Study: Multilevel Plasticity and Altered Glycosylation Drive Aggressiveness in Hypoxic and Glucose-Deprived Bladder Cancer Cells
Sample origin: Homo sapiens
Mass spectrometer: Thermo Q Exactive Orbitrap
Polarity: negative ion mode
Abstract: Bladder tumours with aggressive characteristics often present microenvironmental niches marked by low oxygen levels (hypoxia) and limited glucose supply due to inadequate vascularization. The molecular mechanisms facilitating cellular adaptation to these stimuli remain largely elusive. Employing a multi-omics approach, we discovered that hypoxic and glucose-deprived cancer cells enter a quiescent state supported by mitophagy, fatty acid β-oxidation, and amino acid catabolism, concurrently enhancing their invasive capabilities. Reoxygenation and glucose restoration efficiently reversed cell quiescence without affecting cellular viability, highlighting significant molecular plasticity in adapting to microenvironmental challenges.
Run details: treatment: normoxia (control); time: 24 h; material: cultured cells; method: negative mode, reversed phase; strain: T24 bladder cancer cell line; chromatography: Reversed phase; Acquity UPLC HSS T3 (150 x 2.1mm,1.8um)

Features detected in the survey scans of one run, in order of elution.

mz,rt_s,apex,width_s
277.1455,508,5.1e5,7
249.1540,508,3.7e5,16
345.2448,508,3.0e5,9
159.8447,508,2.7e5,55
319.1926,508,5.8e4,16
211.8678,508,5.3e4,38
284.2242,509,4.4e5,5
343.1715,509,2.3e5,7
112.9982,509,6.7e4,51
182.8515,509,4.6e4,21
293.2134,511,1.3e5,8
209.8706,511,1.3e5,38
321.2447,511,1.2e5,16
117.0196,511,6.5e4,56
830.5955,512,2.9e5,145
742.5425,512,1.7e5,111
235.1708,512,1.4e5,5
131.0356,512,5.6e4,40
276.9249,512,5.4e4,64
264.8814,512,5.0e4,40
271.2289,513,4.6e5,5
173.9260,513,1.5e5,43
277.1818,513,1.3e5,15
552.3695,513,1.0e5,9
177.9028,513,8.2e4,62
171.8883,513,7.8e4,175
182.9964,513,7.4e4,110
183.0539,513,7.2e4,81
130.9964,513,4.5e4,7
132.9911,515,5.1e5,184
229.9979,515,1.3e5,168
183.0144,515,4.8e4,16
200.9048,516,6.1e4,61
197.9632,517,3.4e5,70
112.9866,517,1.3e5,31
163.8970,517,1.2e5,35
130.9952,517,1.0e5,15
327.9224,517,4.6e4,43
550.3536,519,1.4e5,12
243.1972,520,1.2e5,11
184.9926,520,6.0e4,152
198.9076,521,1.9e5,129
261.1869,521,6.1e4,23
886.5572,523,7.3e4,157
748.5718,524,1.5e5,120
171.9467,524,8.3e4,59
242.1768,524,6.7e4,5
141.8913,524,5.1e4,7
126.9788,524,4.9e4,43
146.9178,524,4.5e4,131
778.5636,525,1.9e5,137
820.5648,525,5.2e4,108
165.0405,527,6.9e5,5
329.1295,527,5.9e5,5
144.9229,527,4.5e5,45
776.5481,527,2.8e5,125
267.1588,527,2.1e5,5
346.1197,527,1.9e5,5
313.1519,527,1.6e5,5
885.5538,527,1.4e5,152
205.1599,527,1.3e5,7
803.5673,527,1.2e5,133
344.1049,527,1.2e5,5
319.1006,527,1.0e5,5
397.1171,527,8.7e4,5
318.0706,527,8.5e4,5
103.9723,527,8.0e4,102
623.3826,527,8.0e4,5
328.0996,527,6.0e4,5
145.9231,527,5.3e4,54
480.3114,528,7.0e5,7
450.3008,528,2.3e5,8
478.2956,528,4.9e4,7
182.9853,530,2.3e5,13
261.1505,530,9.6e4,5
257.2131,530,7.7e4,8
168.0022,530,4.5e4,69
347.1728,531,3.4e5,5
271.2289,532,1.9e5,8
534.3222,532,8.1e4,11
112.9806,532,5.4e4,11
183.0564,532,5.3e4,15
113.0177,532,4.6e4,9
283.2289,534,6.3e4,32
538.3536,534,5.1e4,19
295.2289,535,3.1e5,11
568.3643,535,2.2e5,7
831.5989,535,1.5e5,124
229.9698,535,1.4e5,49
749.5838,535,1.1e5,112
347.2604,535,1.1e5,7
793.5373,535,7.0e4,112
129.9906,536,5.8e5,86
118.9174,536,4.0e5,61
181.9893,536,3.3e5,44
802.5640,536,2.3e5,141
213.9958,536,1.1e5,40
132.9954,536,1.1e5,70
182.9219,536,9.3e4,65
112.9982,536,6.7e4,30
112.9527,536,5.6e4,112
136.0622,538,1.8e5,130
182.9301,538,1.3e5,43
828.5800,538,1.2e5,128
112.9879,538,9.9e4,52
182.9969,538,8.2e4,110
101.9800,538,6.4e4,79
184.9271,538,5.1e4,43
433.1420,539,2.1e5,5
794.5504,539,1.4e5,111
854.5959,539,6.0e4,109
323.2603,539,5.7e4,8
762.5687,540,6.1e4,122
569.2754,540,6.1e4,15
832.6063,542,7.6e4,121
249.1502,543,1.9e5,5
790.5665,543,5.9e4,124
819.5548,543,5.1e4,96
131.0312,543,4.4e4,53
258.1508,544,1.3e5,7
548.2995,544,1.1e5,5
565.2893,544,1.0e5,5
130.9863,544,4.6e4,57
263.1662,546,4.9e5,8
282.0630,546,7.3e4,49
151.9575,546,4.9e4,70
225.1864,547,2.9e5,7
182.0682,547,2.1e5,142
480.3472,547,1.7e5,14
264.1615,547,8.3e4,26
249.1868,547,4.6e4,14
368.2819,548,2.4e5,5
263.2026,548,7.6e4,8
192.8403,548,7.5e4,54
210.9838,548,5.2e4,140
299.2601,550,6.7e5,5
245.8954,550,2.3e5,35
764.5567,550,5.6e4,108
174.0017,551,1.9e5,68
216.8808,551,1.6e5,41
157.9005,551,1.0e5,103
190.8429,551,9.2e4,50
189.8615,551,7.2e4,31
333.2214,551,6.9e4,12
109.0511,553,4.0e5,131
146.9620,553,1.2e5,11
558.3352,553,1.1e5,7
218.8767,553,9.4e4,37
213.1862,554,2.0e5,8
585.3545,554,1.9e5,8
191.8586,554,6.1e4,38
176.8745,554,5.8e4,37
251.1333,554,4.8e4,18
243.8999,555,5.6e5,35
182.9853,555,2.1e5,22
157.0112,555,6.3e4,107
325.2758,558,7.3e4,8
221.8427,558,4.6e4,23
506.3268,559,1.7e5,7
257.2130,559,1.6e5,8
201.9061,559,9.9e4,69
271.1924,559,7.7e4,7
256.8227,559,6.3e4,26
253.8276,559,6.2e4,27
392.9352,559,5.3e4,97
119.9462,561,3.7e5,156
259.8170,561,3.1e5,23
173.8286,561,1.7e5,72
121.9432,561,1.3e5,146
298.2478,561,1.3e5,29
182.9809,561,1.0e5,122
358.9738,561,8.3e4,258
219.8457,561,7.9e4,22
211.1340,561,5.4e4,23
360.9712,561,4.9e4,127
562.3534,562,1.0e5,7
222.8301,562,7.6e4,29
723.5021,562,4.9e4,62
258.8198,563,6.1e4,23
297.2444,567,6.3e5,29
271.2288,567,4.8e5,5
394.9322,567,4.5e4,87
722.4996,569,1.0e5,61
594.3800,569,1.0e5,11
224.8272,569,7.1e4,37
213.8795,569,6.2e4,29
198.8083,569,4.8e4,30
182.9618,569,4.6e4,16
313.0797,570,5.3e4,104
549.2942,570,4.5e4,5
157.8622,572,5.4e4,45
153.8680,573,5.5e5,48
193.8156,573,1.0e5,30
415.2648,573,6.1e4,12
529.2825,574,3.8e5,4
488.3723,574,3.2e5,5
201.8021,574,2.1e5,31
550.3186,574,1.1e5,4
398.3288,574,4.7e4,7
109.0398,574,4.6e4,119
